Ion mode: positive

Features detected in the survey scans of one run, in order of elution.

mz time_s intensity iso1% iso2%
611.622 966 3.0e1 - -
583.592 966 2.9e1 - -
494.468 966 2.5e1 - -
673.616 966 2.5e1 - -
424.362 966 2.3e1 - -
616.572 967 4.9e1 - -
607.592 967 4.4e1 - -
548.511 967 3.9e1 - -
141.983 967 3.1e1 - -
603.555 967 3.2e1 - -
706.683 967 2.3e1 - -
217.106 967 2.0e1 - -
634.613 968 5.7e1 - -
612.523 968 2.3e1 - -
547.496 968 2.1e1 - -
687.647 968 1.5e1 - -
170.094 968 1.3e1 - -
589.540 968 3.1e1 - -
546.490 968 2.6e1 - -
698.616 968 2.3e1 - -
484.475 968 1.9e1 - -
608.603 969 7.3e1 - -
662.641 969 6.5e1 - -
650.657 969 5.1e1 - -
638.649 969 4.7e1 - -
674.644 969 4.1e1 - -
526.522 969 3.8e1 - -
672.624 969 2.9e1 - -
560.504 969 2.9e1 - -
468.402 969 2.3e1 - -
576.546 969 6.2e1 - -
642.567 969 3.5e1 - -
145.959 969 2.1e1 - -
613.556 969 1.8e1 - -
750.657 969 1.5e1 - -
646.621 970 5.3e1 59 -
596.608 970 4.7e1 - -
664.671 970 4.1e1 - -
692.676 970 3.9e1 - -
548.519 970 3.5e1 - -
102.126 970 2.5e1 - -
657.616 970 2.4e1 - -
604.567 970 5.7e1 - -
567.563 970 4.4e1 - -
614.531 970 4.1e1 - -
690.688 970 3.6e1 - -
556.460 970 3.2e1 - -
720.705 970 2.7e1 - -
617.411 970 2.4e1 - -
538.529 971 5.4e1 - -
610.618 971 5.2e1 - -
510.494 971 4.3e1 - -
718.716 971 2.9e1 - -
625.628 971 2.5e1 - -
670.600 971 2.3e1 - -
102.090 971 1.5e1 - -
100.010 971 1.4e1 - -
554.556 971 6.1e1 - -
619.585 971 4.6e1 - -
605.574 971 4.4e1 - -
579.556 971 4.1e1 - -
663.642 971 3.6e1 - -
575.522 971 3.5e1 - -
669.608 971 2.1e1 - -
245.881 971 1.7e1 - -
564.547 972 6.8e1 50 -
618.591 972 6.1e1 - -
650.637 972 5.8e1 - -
602.551 972 4.9e1 - -
534.508 972 3.2e1 - -
555.577 972 2.4e1 - -
694.683 972 2.4e1 - -
141.988 972 2.1e1 - -
509.475 972 1.7e1 - -
763.499 972 1.6e1 - -
590.554 972 6.9e1 - -
607.582 972 5.0e1 - -
688.659 972 3.8e1 - -
614.548 972 3.3e1 - -
313.237 972 2.2e1 - -
105.955 972 1.5e1 - -
622.617 973 6.7e1 - -
143.959 973 3.6e1 - -
601.415 973 2.7e1 - -
702.670 973 2.5e1 - -
684.640 973 2.4e1 - -
535.497 973 2.3e1 - -
556.569 973 2.1e1 - -
726.656 973 2.1e1 - -
480.426 973 2.0e1 - -
730.711 973 1.9e1 - -
928.242 973 1.8e1 - -
578.558 973 6.8e1 - -
564.539 973 6.3e1 - -
562.522 973 4.9e1 - -
551.528 973 4.4e1 - -
560.511 973 3.4e1 - -
649.633 973 2.9e1 - -
677.658 973 2.7e1 - -
541.558 973 1.8e1 - -
715.196 973 1.6e1 - -
524.510 974 5.1e1 - -
581.566 974 4.6e1 - -
301.282 974 4.3e1 - -
617.559 974 3.7e1 - -
671.625 974 3.2e1 - -
657.596 974 3.0e1 - -
339.348 974 2.6e1 - -
556.433 974 1.6e1 - -
327.247 974 1.4e1 - -
707.482 974 1.4e1 - -
582.584 974 7.1e1 - -
672.620 974 4.2e1 - -
182.189 974 4.0e1 - -
534.485 974 3.7e1 - -
357.260 974 3.0e1 - -
681.607 974 2.2e1 - -
634.616 975 6.5e1 - -
644.609 975 4.6e1 - -
645.587 975 4.4e1 - -
674.647 975 4.2e1 - -
593.562 975 4.1e1 - -
228.204 975 3.4e1 - -
623.611 975 3.4e1 - -
643.579 975 3.2e1 - -
572.518 975 2.6e1 - -
445.310 975 2.2e1 - -
663.452 975 1.9e1 - -
136.023 975 1.5e1 - -
624.624 975 5.5e1 - -
508.474 976 4.1e1 - -
651.648 976 3.7e1 - -
149.024 976 1.4e1 - -
604.575 976 6.5e1 - -
596.594 976 6.1e1 - -
588.537 976 4.7e1 - -
660.634 976 4.7e1 - -
143.962 976 3.2e1 - -
601.536 976 2.8e1 - -
558.496 976 2.3e1 - -
587.524 976 2.1e1 - -
568.573 977 7.4e1 - -
647.619 977 4.2e1 - -
605.561 977 4.1e1 - -
510.495 977 3.8e1 - -
629.571 977 3.4e1 - -
563.534 977 3.3e1 - -
670.615 977 3.2e1 - -
702.680 977 3.0e1 - -
580.569 977 7.5e1 - -
662.635 977 5.1e1 - -
577.554 977 3.2e1 - -
615.534 977 2.8e1 - -
243.886 977 2.8e1 - -
698.634 977 2.7e1 - -
103.959 977 2.7e1 - -
556.569 977 2.3e1 - -
533.460 977 2.1e1 - -
650.651 978 5.2e1 - -
609.599 978 4.9e1 - -
644.600 978 4.3e1 - -
656.226 978 4.1e1 - -
535.488 978 3.3e1 - -
637.642 978 3.2e1 - -
371.282 978 2.3e1 - -
532.475 978 2.2e1 - -
485.368 978 1.5e1 - -
628.186 978 6.9e1 - -
642.213 978 5.5e1 - -
540.538 978 4.8e1 - -
642.588 978 2.9e1 - -
105.953 978 1.6e1 - -
371.107 978 1.5e1 - -
513.389 978 1.5e1 - -
676.662 979 5.0e1 - -
538.534 979 5.0e1 - -
526.528 979 4.0e1 - -
567.568 979 3.9e1 - -
182.194 979 3.6e1 - -
537.517 979 3.3e1 - -
597.614 979 2.8e1 - -
598.506 979 2.4e1 - -
407.316 979 1.8e1 - -
607.581 980 4.3e1 - -
688.668 980 2.8e1 - -
313.237 980 2.4e1 - -
697.636 980 1.8e1 - -
618.588 980 6.0e1 - -
552.533 980 6.0e1 56 -
536.509 980 5.0e1 - -
677.641 980 3.0e1 - -
626.656 980 2.3e1 - -
250.182 980 2.0e1 - -
566.558 981 7.3e1 - -
648.635 981 5.9e1 - -
581.562 981 4.9e1 - -
686.646 981 3.9e1 - -
512.514 981 3.3e1 - -
506.465 981 3.1e1 - -
661.634 981 3.1e1 - -
927.241 981 2.1e1 - -
521.485 981 1.9e1 - -
640.567 981 1.7e1 - -
705.678 981 1.5e1 - -
636.630 981 6.2e1 - -
616.573 981 4.5e1 - -
676.652 981 4.2e1 - -
667.592 981 2.9e1 - -
684.632 981 2.9e1 - -
627.542 981 2.5e1 - -
541.550 981 2.0e1 - -
480.434 981 1.8e1 - -
550.529 982 6.0e1 - -
607.294 982 4.1e1 - -
534.495 982 3.8e1 - -
385.299 982 2.6e1 - -
538.525 982 5.9e1 - -
527.517 982 1.6e1 - -
644.596 983 5.4e1 - -
565.536 983 4.3e1 - -
925.633 983 3.5e1 - -
628.575 983 3.4e1 - -
563.520 983 3.4e1 - -
631.594 983 3.2e1 - -
560.505 983 3.1e1 - -
520.480 983 3.0e1 - -
439.317 983 1.6e1 - -
469.349 983 1.4e1 - -
595.581 983 4.5e1 - -
357.264 983 4.3e1 - -
579.554 983 4.2e1 - -
601.527 983 3.1e1 - -
539.538 983 2.9e1 - -
391.278 983 2.6e1 - -
112.088 983 2.2e1 - -
612.635 984 2.8e1 - -
712.671 984 2.2e1 - -
920.675 984 2.1e1 - -
616.560 984 5.3e1 - -
556.579 984 2.6e1 - -
338.336 985 6.1e1 - -
567.553 985 4.4e1 - -
112.017 985 3.8e1 - -
603.564 985 3.5e1 - -
534.496 985 2.8e1 - -
718.695 985 2.8e1 - -
443.334 985 2.4e1 - -
182.964 985 2.1e1 - -
545.477 985 1.9e1 - -
493.433 985 1.4e1 - -
591.543 985 4.5e1 - -
690.659 985 4.2e1 - -
522.495 985 3.8e1 - -
639.642 985 3.3e1 - -
371.283 985 1.5e1 - -
170.096 985 1.3e1 - -
608.612 986 7.2e1 - -
594.588 986 7.1e1 - -
646.618 986 5.6e1 - -
630.586 986 5.6e1 - -
582.579 986 5.4e1 - -
551.528 986 3.5e1 - -
508.483 986 3.1e1 - -
700.655 986 2.8e1 - -
604.568 986 6.5e1 - -
607.583 986 4.9e1 - -
645.589 986 4.6e1 - -
605.569 986 4.3e1 - -
688.660 986 3.8e1 - -
612.544 986 2.5e1 - -
833.644 986 2.2e1 - -
729.659 986 1.9e1 - -
593.574 987 4.6e1 - -
617.552 987 3.6e1 - -
570.586 987 2.8e1 - -
445.320 987 2.5e1 - -
217.105 987 2.3e1 - -
424.377 987 1.6e1 - -
481.441 987 1.4e1 - -
636.633 987 5.9e1 63 -
610.615 987 5.3e1 - -
623.618 987 4.7e1 - -
548.502 987 3.9e1 - -
740.665 987 1.7e1 - -
339.340 987 1.7e1 - -
102.090 987 1.4e1 - -
562.528 988 5.2e1 - -
662.648 988 5.0e1 - -
660.627 988 5.0e1 - -
540.541 988 4.6e1 - -
631.575 988 4.2e1 - -
629.571 988 3.7e1 - -
696.656 988 3.0e1 - -
657.594 988 2.6e1 - -
526.427 988 1.5e1 - -
591.556 988 5.2e1 - -
562.519 988 4.9e1 - -
569.569 988 3.2e1 - -
788.608 988 3.1e1 53 68
598.518 988 2.4e1 - -
112.519 988 1.3e1 - -
552.537 989 5.6e1 - -
554.556 989 4.6e1 - -
793.580 989 3.9e1 - -
635.609 989 3.7e1 - -
704.697 989 2.5e1 - -
495.461 989 1.8e1 - -
493.444 989 1.5e1 - -
560.508 989 3.3e1 - -
539.530 989 3.2e1 - -
927.244 989 1.9e1 - -
517.435 989 1.7e1 - -
676.666 990 3.2e1 - -
608.599 990 6.4e1 - -
633.583 990 4.7e1 - -
579.548 990 4.4e1 - -
536.514 990 4.1e1 - -
629.562 990 3.4e1 - -
702.666 990 3.2e1 - -
584.601 990 2.0e1 - -
681.610 990 1.9e1 - -
415.284 990 1.8e1 - -
592.580 991 6.5e1 - -
595.589 991 4.5e1 - -
182.190 991 4.3e1 - -
607.586 991 4.1e1 - -
686.630 991 3.7e1 - -
749.532 991 3.6e1 - -
750.512 991 3.5e1 - -
585.506 991 2.7e1 - -
664.450 991 1.4e1 - -
590.551 991 6.2e1 - -
602.552 991 4.2e1 - -
548.511 991 3.3e1 - -
261.126 991 2.0e1 - -
634.618 992 6.3e1 - -
574.531 992 4.2e1 - -
644.602 992 4.2e1 - -
535.496 992 3.0e1 - -
746.554 992 2.6e1 - -
556.448 992 2.2e1 - -
112.084 992 2.1e1 - -
494.449 992 2.1e1 - -
687.545 992 1.7e1 - -
558.489 992 1.7e1 - -
525.499 992 2.5e1 - -
611.512 992 1.8e1 - -
578.555 993 6.7e1 - -
648.624 993 5.7e1 - -
632.600 993 5.6e1 - -
146.982 993 4.9e1 - -
619.574 993 4.5e1 - -
672.610 993 3.9e1 - -
586.527 993 3.5e1 - -
521.474 993 2.1e1 - -
459.331 993 1.5e1 - -
569.466 993 1.4e1 - -
720.717 993 1.3e1 - -
564.538 993 6.3e1 - -
609.596 993 4.9e1 - -
638.649 993 4.6e1 - -
522.494 993 4.2e1 - -
617.551 993 3.9e1 - -
565.544 993 3.9e1 - -
574.521 993 3.4e1 - -
673.633 993 3.0e1 - -
685.618 993 2.8e1 - -
102.130 993 2.5e1 - -
102.073 993 1.8e1 - -
747.716 993 1.4e1 - -
577.521 994 4.1e1 - -
473.343 994 2.0e1 - -
524.502 994 5.3e1 - -
647.606 994 5.2e1 - -
676.650 994 4.8e1 - -
664.663 994 4.7e1 - -
666.670 994 3.9e1 - -
643.571 994 3.2e1 - -
569.585 994 2.5e1 - -
105.957 994 1.3e1 - -
568.571 995 5.5e1 - -
182.191 995 5.0e1 - -
652.653 995 4.8e1 - -
619.586 995 4.5e1 - -
102.128 995 3.3e1 - -
671.606 995 3.3e1 - -
139.986 995 1.3e1 - -
646.609 995 5.3e1 - -
644.611 995 5.1e1 - -
593.570 995 5.0e1 - -
576.546 995 4.5e1 - -
690.666 995 4.3e1 - -
561.507 995 3.0e1 - -
560.504 995 2.6e1 - -
768.729 995 1.5e1 - -
605.559 996 4.4e1 - -
706.682 996 4.0e1 - -
548.499 996 3.9e1 - -
429.306 996 1.9e1 - -
729.647 996 1.9e1 - -
